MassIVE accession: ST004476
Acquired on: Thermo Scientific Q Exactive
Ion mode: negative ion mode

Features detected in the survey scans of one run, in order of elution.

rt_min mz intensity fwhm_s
13.06 114.934 7.9e4 17
13.06 216.854 3.8e4 11
13.06 132.923 3.3e4 19
13.06 574.797 2.9e4 42
13.07 134.895 2.3e5 17
13.07 118.993 1.6e5 5
13.07 98.956 7.6e4 13
13.07 115.921 5.9e4 14
13.08 192.911 7.8e4 23
13.08 106.025 4.3e4 10
13.08 275.872 4.3e4 15
13.08 414.846 3.3e4 22
13.08 191.108 3.1e4 12
13.08 132.030 2.8e4 66
13.09 274.872 2.8e5 19
13.09 196.976 8.5e4 11
13.09 141.071 5.8e4 7
13.09 352.849 3.5e4 16
13.10 119.077 2.6e5 10
13.10 197.895 2.1e5 17
13.10 98.974 1.6e5 24
13.10 390.900 9.9e4 28
13.10 198.893 5.2e4 17
13.10 78.981 3.0e4 41
13.10 161.009 2.7e4 19
13.11 97.000 1.7e5 11
13.11 505.988 4.4e4 22
13.11 196.902 4.3e4 16
13.11 512.822 4.2e4 26
13.11 378.886 3.7e4 46
13.11 196.951 3.0e4 35
13.11 498.845 2.7e4 59
13.12 156.998 1.4e5 13
13.12 510.859 8.5e4 28
13.12 178.884 6.0e4 13
13.12 534.804 5.4e4 28
13.12 432.856 4.9e4 28
13.12 488.877 4.1e4 21
13.12 270.935 2.7e4 108
13.13 334.880 1.6e5 34
